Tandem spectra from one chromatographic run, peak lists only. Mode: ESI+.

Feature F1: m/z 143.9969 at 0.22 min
60.0791 ; intensité 4.0
72.0795 ; intensité 2.9
84.9589 ; intensité 10.2
86.0958 ; intensité 14.4
87.0428 ; intensité 100.0
88.0456 ; intensité 6.2

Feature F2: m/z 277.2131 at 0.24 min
87.0425 ; intensité 12.1
118.9208 ; intensité 3.6
132.1022 ; intensité 4.2
136.9314 ; intensité 11.6
144.1010 ; intensité 4.1
146.1177 ; intensité 100.0
147.1213 ; intensité 6.2
154.9424 ; intensité 7.8
172.9523 ; intensité 3.7
236.9424 ; intensité 2.2

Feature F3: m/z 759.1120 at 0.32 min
121.0644 ; intensité 39.7
122.0682 ; intensité 2.5
138.0917 ; intensité 16.9
540.0074 ; intensité 2.6
622.0283 ; intensité 100.0
623.0301 ; intensité 13.1
624.0300 ; intensité 2.1

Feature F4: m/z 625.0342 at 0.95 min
393.9731 ; intensité 2.7
455.9899 ; intensité 2.2
475.9945 ; intensité 2.8
477.9904 ; intensité 4.6
540.0076 ; intensité 12.6
558.0192 ; intensité 4.2
622.0288 ; intensité 100.0
623.0316 ; intensité 17.1

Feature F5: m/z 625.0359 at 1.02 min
393.9722 ; intensité 2.4
455.9875 ; intensité 2.1
475.9933 ; intensité 2.7
477.9899 ; intensité 4.0
540.0064 ; intensité 11.6
558.0175 ; intensité 3.3
622.0286 ; intensité 100.0
623.0320 ; intensité 17.7

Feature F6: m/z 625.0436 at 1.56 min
393.9730 ; intensité 2.9
455.9877 ; intensité 2.1
475.9928 ; intensité 2.5
477.9902 ; intensité 4.3
540.0069 ; intensité 12.7
558.0177 ; intensité 4.5
622.0284 ; intensité 100.0
623.0323 ; intensité 18.9

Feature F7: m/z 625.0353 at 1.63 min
393.9707 ; intensité 2.7
475.9960 ; intensité 2.3
477.9911 ; intensité 4.4
540.0062 ; intensité 11.1
558.0181 ; intensité 3.4
622.0292 ; intensité 100.0
623.0313 ; intensité 18.0

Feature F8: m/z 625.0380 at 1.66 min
393.9717 ; intensité 2.9
455.9902 ; intensité 2.5
475.9960 ; intensité 2.5
477.9915 ; intensité 4.4
540.0067 ; intensité 12.5
541.0092 ; intensité 2.1
558.0179 ; intensité 4.2
622.0287 ; intensité 100.0
623.0314 ; intensité 18.6

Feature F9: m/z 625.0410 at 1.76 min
393.9720 ; intensité 2.8
455.9887 ; intensité 2.6
475.9936 ; intensité 2.7
477.9909 ; intensité 5.0
540.0065 ; intensité 11.7
558.0178 ; intensité 3.9
622.0287 ; intensité 100.0
623.0312 ; intensité 18.2

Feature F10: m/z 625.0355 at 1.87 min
393.9735 ; intensité 2.9
455.9884 ; intensité 2.0
475.9952 ; intensité 2.9
477.9908 ; intensité 5.0
540.0065 ; intensité 12.0
558.0193 ; intensité 3.2
622.0292 ; intensité 100.0
623.0328 ; intensité 17.0

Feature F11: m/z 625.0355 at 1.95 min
393.9713 ; intensité 2.5
455.9868 ; intensité 2.3
475.9964 ; intensité 2.5
477.9893 ; intensité 4.7
540.0066 ; intensité 10.9
558.0166 ; intensité 3.6
622.0289 ; intensité 100.0
623.0311 ; intensité 17.6

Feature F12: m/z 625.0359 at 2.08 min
393.9728 ; intensité 2.5
455.9881 ; intensité 2.4
475.9952 ; intensité 3.1
477.9900 ; intensité 4.4
540.0066 ; intensité 11.6
558.0175 ; intensité 3.8
622.0286 ; intensité 100.0
623.0322 ; intensité 16.9

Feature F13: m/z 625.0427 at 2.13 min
393.9715 ; intensité 2.7
455.9881 ; intensité 2.3
475.9967 ; intensité 2.4
477.9903 ; intensité 4.0
540.0063 ; intensité 11.6
558.0148 ; intensité 3.6
622.0291 ; intensité 100.0
623.0320 ; intensité 18.6

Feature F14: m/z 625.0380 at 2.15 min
393.9719 ; intensité 3.4
413.9785 ; intensité 2.3
415.9741 ; intensité 2.0
455.9913 ; intensité 2.2
475.9948 ; intensité 3.5
477.9902 ; intensité 5.4
540.0063 ; intensité 12.9
558.0167 ; intensité 3.7
622.0288 ; intensité 100.0
623.0317 ; intensité 17.9

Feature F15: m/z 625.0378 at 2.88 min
393.9721 ; intensité 2.7
455.9886 ; intensité 2.8
475.9928 ; intensité 3.0
477.9890 ; intensité 4.2
540.0056 ; intensité 11.9
558.0181 ; intensité 3.6
622.0289 ; intensité 100.0
623.0318 ; intensité 17.4

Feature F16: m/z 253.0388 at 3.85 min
91.0524 ; intensité 21.8
103.0534 ; intensité 11.3
105.0686 ; intensité 22.4
119.0507 ; intensité 17.9
137.0233 ; intensité 54.9
153.0690 ; intensité 12.6
157.0648 ; intensité 20.4
169.0641 ; intensité 15.9
171.0793 ; intensité 19.9
181.0654 ; intensité 76.2
189.0205 ; intensité 18.5
199.0767 ; intensité 100.0
200.0808 ; intensité 11.5
207.0343 ; intensité 39.7
210.0675 ; intensité 12.2
225.0407 ; intensité 12.7
227.0739 ; intensité 40.0
237.0542 ; intensité 30.0

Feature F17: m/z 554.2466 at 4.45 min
148.0050 ; intensité 2.6
484.2512 ; intensité 1.7
500.2063 ; intensité 1.7
518.2225 ; intensité 1.7
536.2392 ; intensité 14.7
554.2465 ; intensité 100.0

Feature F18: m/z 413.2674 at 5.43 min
357.2876 ; intensité 3.9
413.2686 ; intensité 100.0

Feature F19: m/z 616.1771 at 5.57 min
331.9531 ; intensité 1.1
393.9786 ; intensité 1.1
411.9850 ; intensité 0.8
413.9837 ; intensité 0.7
457.9791 ; intensité 0.8
475.9906 ; intensité 0.8
477.9940 ; intensité 1.3
498.1561 ; intensité 1.3
540.0060 ; intensité 6.0
555.1749 ; intensité 2.0
556.1734 ; intensité 1.0
557.1644 ; intensité 27.1
558.0121 ; intensité 1.2
558.1175 ; intensité 1.0
558.1672 ; intensité 11.1
559.1680 ; intensité 2.9
614.1798 ; intensité 6.1
616.1769 ; intensité 100.0

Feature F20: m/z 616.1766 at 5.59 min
351.9668 ; intensité 1.0
393.9686 ; intensité 0.9
413.9787 ; intensité 1.0
455.9833 ; intensité 1.1
475.9955 ; intensité 1.8
477.9908 ; intensité 2.2
498.1494 ; intensité 1.8
499.1552 ; intensité 0.9
540.0078 ; intensité 4.2
555.1709 ; intensité 3.7
556.1717 ; intensité 0.8
557.1635 ; intensité 40.8
558.0189 ; intensité 2.0
558.1678 ; intensité 17.8
559.1667 ; intensité 3.3
614.1821 ; intensité 7.3
616.1771 ; intensité 100.0

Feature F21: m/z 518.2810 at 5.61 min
395.2293 ; intensité 25.8
396.2285 ; intensité 8.8
411.2202 ; intensité 7.8
413.2389 ; intensité 79.2
414.2366 ; intensité 23.9
429.2316 ; intensité 16.8
430.2300 ; intensité 6.0
431.2476 ; intensité 100.0
432.2508 ; intensité 28.5
447.2423 ; intensité 19.3
449.2567 ; intensité 84.5
450.2607 ; intensité 29.3
451.2627 ; intensité 6.2
465.2569 ; intensité 26.3
467.2695 ; intensité 57.3
468.2657 ; intensité 18.7
477.2582 ; intensité 7.0
495.2627 ; intensité 17.1

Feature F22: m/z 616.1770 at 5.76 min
289.9429 ; intensité 4.0
331.9568 ; intensité 3.7
393.9664 ; intensité 5.5
413.9729 ; intensité 5.9
455.9898 ; intensité 13.0
475.9949 ; intensité 14.2
477.9856 ; intensité 9.6
540.0089 ; intensité 37.3
557.1664 ; intensité 35.7
558.0206 ; intensité 15.3
558.1669 ; intensité 17.3
572.1535 ; intensité 14.5
573.1612 ; intensité 9.5
574.1533 ; intensité 5.0
614.1641 ; intensité 21.5
616.1744 ; intensité 100.0

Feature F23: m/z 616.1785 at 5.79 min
186.9637 ; intensité 6.8
351.9657 ; intensité 7.5
393.9698 ; intensité 22.8
413.9832 ; intensité 9.1
455.9894 ; intensité 14.8
475.9903 ; intensité 9.4
477.9877 ; intensité 10.8
528.1633 ; intensité 8.1
540.0078 ; intensité 38.7
555.1622 ; intensité 12.8
557.1661 ; intensité 38.4
558.0278 ; intensité 13.5
558.1658 ; intensité 19.4
572.1541 ; intensité 58.2
573.1560 ; intensité 24.6
574.1533 ; intensité 8.7
614.1606 ; intensité 55.2
616.1755 ; intensité 100.0

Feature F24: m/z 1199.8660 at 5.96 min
357.2792 ; intensité 2.1
413.2669 ; intensité 5.2
415.2826 ; intensité 100.0
416.2863 ; intensité 25.5
417.2889 ; intensité 3.8
433.2927 ; intensité 14.5
434.2974 ; intensité 3.3
807.5727 ; intensité 17.7
808.5764 ; intensité 9.6
809.5773 ; intensité 2.6

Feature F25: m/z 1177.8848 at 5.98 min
339.2693 ; intensité 6.2
357.2799 ; intensité 100.0
358.2833 ; intensité 25.9
359.2864 ; intensité 3.8
375.2904 ; intensité 16.6
376.2940 ; intensité 4.3
393.3010 ; intensité 2.2
767.5823 ; intensité 2.6
785.5914 ; intensité 11.5
786.5954 ; intensité 6.2

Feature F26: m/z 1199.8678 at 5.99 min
357.2802 ; intensité 2.2
413.2674 ; intensité 17.6
414.2707 ; intensité 4.8
415.2830 ; intensité 100.0
416.2865 ; intensité 26.2
417.2901 ; intensité 4.0
433.2932 ; intensité 14.1
434.2967 ; intensité 3.4
807.5742 ; intensité 17.9
808.5765 ; intensité 9.4
809.5820 ; intensité 2.6

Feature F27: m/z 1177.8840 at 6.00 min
339.2691 ; intensité 5.4
357.2801 ; intensité 100.0
358.2841 ; intensité 26.4
359.2858 ; intensité 3.3
373.2766 ; intensité 2.9
375.2900 ; intensité 16.5
376.2929 ; intensité 4.3
785.5909 ; intensité 9.9
786.5953 ; intensité 4.6

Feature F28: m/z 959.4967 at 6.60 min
109.0308 ; intensité 3.8
959.4980 ; intensité 100.0

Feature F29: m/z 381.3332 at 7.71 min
95.0045 ; intensité 5.5
111.0372 ; intensité 12.3
113.0166 ; intensité 5.8
127.0320 ; intensité 6.4
129.0482 ; intensité 17.7
145.0414 ; intensité 13.6
147.1166 ; intensité 6.1
347.2966 ; intensité 6.4
363.3279 ; intensité 6.3
381.3310 ; intensité 100.0

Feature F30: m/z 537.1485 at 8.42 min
149.0424 ; intensité 9.3
207.0342 ; intensité 9.8
223.0640 ; intensité 54.8
225.0443 ; intensité 59.6
226.0448 ; intensité 13.4
267.0005 ; intensité 27.2
268.0008 ; intensité 12.4
281.0529 ; intensité 31.7
285.0113 ; intensité 70.1
286.0128 ; intensité 17.5
287.0150 ; intensité 11.3
299.0625 ; intensité 69.2
300.0611 ; intensité 17.0
301.0651 ; intensité 9.1
355.0709 ; intensité 100.0
356.0710 ; intensité 35.6
357.0686 ; intensité 25.8
371.1008 ; intensité 27.0

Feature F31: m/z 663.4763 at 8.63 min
132.1035 ; intensité 2.2
165.0920 ; intensité 100.0
166.0953 ; intensité 12.4
172.0844 ; intensité 2.8
189.1052 ; intensité 3.7
235.1130 ; intensité 11.1
311.2970 ; intensité 5.9
381.2974 ; intensité 2.4

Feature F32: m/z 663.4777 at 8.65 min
132.1028 ; intensité 6.0
136.0611 ; intensité 3.1
165.0916 ; intensité 100.0
166.0946 ; intensité 18.8
179.1080 ; intensité 4.4
205.1242 ; intensité 5.8
235.1131 ; intensité 15.2
309.2862 ; intensité 2.3
311.2952 ; intensité 6.8
429.3749 ; intensité 3.1
661.4801 ; intensité 5.1
663.4747 ; intensité 2.4

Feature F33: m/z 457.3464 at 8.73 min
86.0941 ; intensité 7.1
116.0525 ; intensité 19.5
132.1033 ; intensité 5.2
140.0661 ; intensité 5.2
140.1089 ; intensité 9.3
172.0800 ; intensité 28.0
238.2549 ; intensité 6.3
240.2707 ; intensité 31.6
255.2181 ; intensité 9.5
298.2577 ; intensité 100.0
299.2608 ; intensité 21.6
300.2452 ; intensité 6.7
326.2534 ; intensité 5.8
354.3368 ; intensité 12.8
411.3376 ; intensité 7.3
412.3414 ; intensité 6.0
457.3480 ; intensité 41.5

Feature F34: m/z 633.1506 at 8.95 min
73.0430 ; intensité 2.7
223.0656 ; intensité 6.6
224.0619 ; intensité 3.4
225.0472 ; intensité 4.5
282.0493 ; intensité 3.1
283.0502 ; intensité 2.9
287.0077 ; intensité 5.3
300.0689 ; intensité 3.1
301.0607 ; intensité 4.2
355.0723 ; intensité 7.5
356.0704 ; intensité 6.2
357.0674 ; intensité 11.1
358.0684 ; intensité 4.8
359.0681 ; intensité 3.1
361.0277 ; intensité 2.3
371.1063 ; intensité 3.5
373.0968 ; intensité 4.8
633.1513 ; intensité 100.0

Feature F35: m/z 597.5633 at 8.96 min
113.0782 ; intensité 5.5
129.0725 ; intensité 6.3
131.0887 ; intensité 4.7
239.0992 ; intensité 4.8
267.0010 ; intensité 9.8
299.0575 ; intensité 4.2
300.0640 ; intensité 4.4
311.3156 ; intensité 6.9
312.3291 ; intensité 4.2
331.3014 ; intensité 4.4
340.3569 ; intensité 4.4
345.2848 ; intensité 8.7
346.2854 ; intensité 4.6
356.0696 ; intensité 7.3
357.0743 ; intensité 6.0
579.5585 ; intensité 21.2
580.5580 ; intensité 13.4
597.5603 ; intensité 100.0

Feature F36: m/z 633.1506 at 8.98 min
208.0347 ; intensité 2.0
223.0664 ; intensité 3.4
224.0661 ; intensité 1.7
225.0586 ; intensité 3.5
267.0023 ; intensité 3.0
281.0538 ; intensité 2.9
285.0095 ; intensité 2.9
287.0074 ; intensité 3.3
299.0634 ; intensité 2.4
300.0660 ; intensité 2.5
301.0568 ; intensité 3.7
355.0715 ; intensité 6.3
356.0724 ; intensité 8.4
357.0676 ; intensité 11.1
358.0709 ; intensité 2.1
359.0276 ; intensité 1.6
361.0287 ; intensité 1.7
633.1501 ; intensité 100.0

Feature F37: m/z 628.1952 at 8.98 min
73.0452 ; intensité 10.1
149.0444 ; intensité 8.6
207.0321 ; intensité 9.5
223.0645 ; intensité 65.8
224.0657 ; intensité 16.6
225.0440 ; intensité 27.2
266.9997 ; intensité 22.0
281.0509 ; intensité 20.6
285.0097 ; intensité 26.7
286.0075 ; intensité 13.4
299.0639 ; intensité 40.8
300.0627 ; intensité 8.9
355.0714 ; intensité 100.0
356.0720 ; intensité 41.3
357.0677 ; intensité 23.3
359.0295 ; intensité 23.8
360.0260 ; intensité 9.7
371.0997 ; intensité 17.2

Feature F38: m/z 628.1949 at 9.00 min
73.0460 ; intensité 9.9
207.0339 ; intensité 10.7
223.0657 ; intensité 57.7
224.0648 ; intensité 10.3
225.0491 ; intensité 24.1
267.0015 ; intensité 22.3
281.0539 ; intensité 19.0
285.0124 ; intensité 38.2
286.0117 ; intensité 11.1
287.0087 ; intensité 11.9
299.0655 ; intensité 39.7
300.0679 ; intensité 15.6
355.0699 ; intensité 100.0
356.0735 ; intensité 43.5
357.0681 ; intensité 23.5
359.0266 ; intensité 26.7
360.0308 ; intensité 13.7
371.1015 ; intensité 15.2

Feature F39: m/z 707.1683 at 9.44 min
167.0537 ; intensité 1.5
223.0643 ; intensité 2.1
224.0658 ; intensité 3.0
268.9965 ; intensité 1.8
281.0536 ; intensité 2.3
300.0616 ; intensité 2.3
301.0588 ; intensité 3.3
341.0243 ; intensité 3.6
343.0178 ; intensité 1.8
355.0699 ; intensité 4.2
356.0712 ; intensité 2.0
357.0746 ; intensité 2.9
358.0676 ; intensité 2.8
359.0276 ; intensité 1.5
361.0279 ; intensité 2.6
371.1057 ; intensité 1.8
373.1020 ; intensité 2.0
707.1681 ; intensité 100.0

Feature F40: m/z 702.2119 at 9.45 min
73.0461 ; intensité 17.4
149.0464 ; intensité 13.1
223.0648 ; intensité 67.0
225.0432 ; intensité 17.5
267.0037 ; intensité 13.2
281.0495 ; intensité 21.5
285.0114 ; intensité 23.2
297.0821 ; intensité 21.3
299.0635 ; intensité 45.0
341.0214 ; intensité 20.3
355.0713 ; intensité 100.0
356.0707 ; intensité 44.3
357.0696 ; intensité 21.3
359.0276 ; intensité 52.3
360.0282 ; intensité 16.2
371.1003 ; intensité 32.2
372.1016 ; intensité 14.0
429.0845 ; intensité 27.0

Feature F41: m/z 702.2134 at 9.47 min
73.0468 ; intensité 9.5
223.0648 ; intensité 43.8
224.0651 ; intensité 9.8
225.0427 ; intensité 13.5
281.0512 ; intensité 21.4
285.0115 ; intensité 23.0
297.0845 ; intensité 15.7
299.0620 ; intensité 55.2
341.0211 ; intensité 21.3
355.0700 ; intensité 100.0
356.0734 ; intensité 38.8
357.0694 ; intensité 21.1
359.0291 ; intensité 36.6
360.0355 ; intensité 13.1
371.1028 ; intensité 25.4
372.1000 ; intensité 12.1
373.0937 ; intensité 9.4
429.0889 ; intensité 23.1

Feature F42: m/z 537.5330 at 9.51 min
184.8880 ; intensité 7.2
223.0630 ; intensité 6.8
225.0446 ; intensité 5.6
266.9962 ; intensité 5.9
281.0476 ; intensité 6.2
281.2940 ; intensité 12.2
282.2806 ; intensité 100.0
283.2833 ; intensité 16.1
285.0109 ; intensité 12.3
299.3071 ; intensité 22.0
355.0647 ; intensité 11.3
356.0664 ; intensité 12.8
371.1069 ; intensité 5.8
381.7956 ; intensité 8.3
537.5333 ; intensité 6.1

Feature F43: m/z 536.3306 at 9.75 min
223.0675 ; intensité 17.0
253.0441 ; intensité 22.7
254.2519 ; intensité 8.0
256.2647 ; intensité 11.6
281.0556 ; intensité 6.7
281.2945 ; intensité 18.9
282.2809 ; intensité 100.0
283.2854 ; intensité 17.9
285.0108 ; intensité 11.4
299.3019 ; intensité 10.2
300.3053 ; intensité 9.5
309.1073 ; intensité 43.8
318.7868 ; intensité 7.6
336.8060 ; intensité 7.4
355.0676 ; intensité 7.4
356.0749 ; intensité 6.5
365.1702 ; intensité 28.3
366.1726 ; intensité 6.0

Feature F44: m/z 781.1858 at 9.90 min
150.0473 ; intensité 2.8
223.0635 ; intensité 4.4
281.0547 ; intensité 3.2
285.0124 ; intensité 3.2
287.0106 ; intensité 2.5
299.0654 ; intensité 7.1
300.0669 ; intensité 4.7
301.0560 ; intensité 2.6
355.0711 ; intensité 11.9
356.0727 ; intensité 7.7
357.0681 ; intensité 10.9
359.0295 ; intensité 4.4
361.0258 ; intensité 3.6
371.1002 ; intensité 2.6
373.1080 ; intensité 4.3
431.0941 ; intensité 4.1
587.5482 ; intensité 2.8
781.1876 ; intensité 100.0

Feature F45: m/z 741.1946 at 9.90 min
147.0658 ; intensité 16.4
149.0450 ; intensité 41.9
167.0558 ; intensité 27.7
225.0426 ; intensité 22.7
239.0948 ; intensité 35.6
281.0515 ; intensité 63.2
282.0513 ; intensité 22.6
299.0628 ; intensité 100.0
300.0623 ; intensité 28.1
301.0607 ; intensité 16.6
341.0213 ; intensité 30.6
344.9766 ; intensité 18.4
355.0712 ; intensité 24.0
359.0305 ; intensité 53.9
360.0302 ; intensité 19.2
361.0277 ; intensité 18.0
415.0373 ; intensité 35.2
429.0897 ; intensité 21.1

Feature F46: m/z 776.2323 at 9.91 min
149.0464 ; intensité 10.4
223.0641 ; intensité 33.9
225.0451 ; intensité 10.5
281.0518 ; intensité 19.7
285.0107 ; intensité 25.9
297.0843 ; intensité 10.5
299.0618 ; intensité 41.3
300.0651 ; intensité 13.3
341.0183 ; intensité 11.9
355.0707 ; intensité 100.0
356.0721 ; intensité 37.3
357.0699 ; intensité 22.0
359.0285 ; intensité 32.1
360.0329 ; intensité 13.5
371.1013 ; intensité 32.9
372.1044 ; intensité 10.9
429.0927 ; intensité 22.6
430.0927 ; intensité 11.7

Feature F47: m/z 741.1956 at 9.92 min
147.0654 ; intensité 14.6
149.0448 ; intensité 38.8
167.0561 ; intensité 24.9
221.0862 ; intensité 19.4
225.0435 ; intensité 22.4
239.0965 ; intensité 20.5
281.0526 ; intensité 50.4
285.0113 ; intensité 11.9
299.0630 ; intensité 100.0
300.0627 ; intensité 23.3
301.0596 ; intensité 14.0
341.0193 ; intensité 20.4
344.9794 ; intensité 19.2
355.0712 ; intensité 22.3
359.0294 ; intensité 50.2
360.0305 ; intensité 13.8
361.0283 ; intensité 12.4
415.0352 ; intensité 27.7

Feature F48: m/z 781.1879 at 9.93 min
223.0651 ; intensité 4.6
285.0100 ; intensité 5.5
286.0144 ; intensité 2.6
299.0638 ; intensité 6.7
300.0638 ; intensité 4.4
301.0594 ; intensité 5.3
355.0723 ; intensité 12.2
356.0726 ; intensité 9.9
357.0671 ; intensité 12.9
358.0696 ; intensité 2.6
359.0329 ; intensité 4.3
360.0310 ; intensité 3.6
371.1028 ; intensité 4.7
372.1053 ; intensité 2.8
373.0970 ; intensité 5.7
429.0884 ; intensité 3.5
431.0883 ; intensité 4.8
781.1868 ; intensité 100.0

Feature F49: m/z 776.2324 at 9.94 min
149.0460 ; intensité 8.9
167.0539 ; intensité 8.1
223.0642 ; intensité 27.1
281.0513 ; intensité 18.3
285.0117 ; intensité 17.7
297.0810 ; intensité 9.7
299.0641 ; intensité 42.6
300.0629 ; intensité 10.3
341.0185 ; intensité 18.9
355.0704 ; intensité 100.0
356.0709 ; intensité 31.9
357.0678 ; intensité 17.7
359.0287 ; intensité 29.2
360.0275 ; intensité 9.0
371.1024 ; intensité 27.5
372.1033 ; intensité 11.9
429.0898 ; intensité 20.6
430.0883 ; intensité 9.1

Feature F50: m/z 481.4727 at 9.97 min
225.2325 ; intensité 12.9
226.2179 ; intensité 69.3
227.2181 ; intensité 6.4
243.2435 ; intensité 10.6
254.2485 ; intensité 7.3
281.2969 ; intensité 12.8
282.2798 ; intensité 100.0
283.2885 ; intensité 9.0
284.2893 ; intensité 4.7
299.3027 ; intensité 6.7
310.3155 ; intensité 4.8

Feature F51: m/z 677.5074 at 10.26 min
128.0319 ; intensité 5.9
166.1213 ; intensité 3.5
184.1259 ; intensité 3.0
190.9030 ; intensité 4.5
270.3181 ; intensité 6.5
435.2853 ; intensité 14.1
435.4289 ; intensité 3.1
436.2903 ; intensité 2.6
590.4733 ; intensité 10.9
591.4724 ; intensité 5.2
616.5309 ; intensité 2.4
659.5061 ; intensité 8.0
677.5072 ; intensité 100.0

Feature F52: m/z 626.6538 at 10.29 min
269.9387 ; intensité 3.5
274.9323 ; intensité 4.2
329.9536 ; intensité 4.3
356.0687 ; intensité 3.4
475.9887 ; intensité 3.5
477.0018 ; intensité 3.5
477.9966 ; intensité 6.4
478.9922 ; intensité 7.8
479.9935 ; intensité 6.0
541.0080 ; intensité 17.8
542.0104 ; intensité 4.5
559.0236 ; intensité 8.5
560.0278 ; intensité 3.7
622.0256 ; intensité 3.8
623.0304 ; intensité 100.0
623.9439 ; intensité 4.0
624.0361 ; intensité 75.5
625.0316 ; intensité 6.0

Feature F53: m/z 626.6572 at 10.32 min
190.9019 ; intensité 7.3
191.9605 ; intensité 3.8
204.9788 ; intensité 4.5
289.9430 ; intensité 6.6
353.9442 ; intensité 3.8
357.0653 ; intensité 3.9
393.9698 ; intensité 7.0
416.9737 ; intensité 6.2
456.9908 ; intensité 6.7
476.9914 ; intensité 4.5
478.9948 ; intensité 5.5
540.0065 ; intensité 5.2
541.0098 ; intensité 14.1
542.0060 ; intensité 9.3
559.0261 ; intensité 5.5
623.0311 ; intensité 100.0
624.0352 ; intensité 83.0
625.0342 ; intensité 10.8

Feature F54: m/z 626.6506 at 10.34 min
190.9030 ; intensité 7.6
289.9406 ; intensité 4.4
331.9544 ; intensité 4.6
355.0622 ; intensité 7.2
394.9868 ; intensité 3.9
475.9908 ; intensité 7.7
476.9989 ; intensité 10.9
477.9941 ; intensité 8.0
478.9947 ; intensité 6.6
479.9922 ; intensité 4.1
540.0047 ; intensité 5.2
541.0069 ; intensité 16.7
542.0063 ; intensité 14.3
559.0179 ; intensité 9.1
560.0256 ; intensité 6.2
623.0328 ; intensité 100.0
624.0350 ; intensité 71.0
625.0377 ; intensité 7.4

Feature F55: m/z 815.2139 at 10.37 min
149.0455 ; intensité 20.3
167.0557 ; intensité 16.5
221.0846 ; intensité 24.0
225.0440 ; intensité 18.3
239.0958 ; intensité 37.9
240.0958 ; intensité 12.1
267.0001 ; intensité 10.9
281.0518 ; intensité 25.8
285.0099 ; intensité 22.1
299.0640 ; intensité 62.1
300.0627 ; intensité 19.2
341.0186 ; intensité 14.9
344.9771 ; intensité 11.1
355.0719 ; intensité 100.0
356.0698 ; intensité 34.5
357.0689 ; intensité 20.0
359.0278 ; intensité 20.6
415.0380 ; intensité 16.4

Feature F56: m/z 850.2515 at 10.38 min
223.0645 ; intensité 20.5
266.9997 ; intensité 7.1
281.0512 ; intensité 12.3
285.0108 ; intensité 10.1
297.0820 ; intensité 10.4
299.0634 ; intensité 31.3
341.0199 ; intensité 14.3
355.0715 ; intensité 100.0
356.0721 ; intensité 39.2
357.0678 ; intensité 17.2
359.0300 ; intensité 25.4
360.0303 ; intensité 8.1
371.1033 ; intensité 38.6
372.1031 ; intensité 8.3
373.0984 ; intensité 10.9
429.0887 ; intensité 21.1
430.0876 ; intensité 11.0
445.1175 ; intensité 9.0

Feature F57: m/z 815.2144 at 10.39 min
149.0445 ; intensité 24.6
167.0554 ; intensité 15.8
221.0842 ; intensité 25.0
225.0429 ; intensité 14.3
239.0954 ; intensité 36.3
267.0014 ; intensité 10.7
281.0510 ; intensité 32.7
285.0121 ; intensité 29.3
299.0626 ; intensité 57.4
300.0625 ; intensité 10.7
341.0179 ; intensité 14.0
344.9776 ; intensité 12.9
355.0696 ; intensité 100.0
356.0723 ; intensité 44.6
357.0648 ; intensité 19.0
359.0320 ; intensité 23.3
360.0319 ; intensité 10.5
415.0363 ; intensité 18.7

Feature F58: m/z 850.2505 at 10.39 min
223.0648 ; intensité 23.7
225.0446 ; intensité 12.8
281.0535 ; intensité 13.9
285.0103 ; intensité 17.3
297.0819 ; intensité 10.7
299.0627 ; intensité 32.0
300.0631 ; intensité 9.1
341.0197 ; intensité 14.3
355.0701 ; intensité 100.0
356.0714 ; intensité 36.0
357.0674 ; intensité 18.1
359.0326 ; intensité 27.4
360.0302 ; intensité 9.8
371.1013 ; intensité 37.8
372.1055 ; intensité 9.4
429.0895 ; intensité 19.4
430.0926 ; intensité 12.2
431.0892 ; intensité 9.2

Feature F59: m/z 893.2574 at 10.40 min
149.0466 ; intensité 9.1
223.0634 ; intensité 15.0
239.0967 ; intensité 12.9
281.0527 ; intensité 15.5
285.0115 ; intensité 11.1
299.0636 ; intensité 25.7
300.0636 ; intensité 11.0
341.0206 ; intensité 11.1
355.0703 ; intensité 100.0
356.0713 ; intensité 37.5
357.0670 ; intensité 19.7
359.0299 ; intensité 24.6
371.1003 ; intensité 25.8
415.0396 ; intensité 9.3
429.0896 ; intensité 25.0
430.0872 ; intensité 9.1
431.0893 ; intensité 9.8
445.1225 ; intensité 10.2

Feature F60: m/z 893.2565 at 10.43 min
221.0839 ; intensité 18.4
223.0641 ; intensité 22.0
225.0464 ; intensité 6.2
239.1007 ; intensité 6.4
281.0502 ; intensité 17.1
285.0148 ; intensité 13.1
299.0610 ; intensité 21.7
300.0649 ; intensité 8.1
341.0165 ; intensité 7.7
355.0713 ; intensité 100.0
356.0716 ; intensité 38.7
357.0694 ; intensité 16.8
359.0243 ; intensité 26.4
360.0315 ; intensité 6.5
371.1011 ; intensité 27.6
372.1002 ; intensité 5.7
415.0371 ; intensité 8.3
429.0887 ; intensité 15.0

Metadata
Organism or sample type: Acinonyx jubatus
MS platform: maXis
Study: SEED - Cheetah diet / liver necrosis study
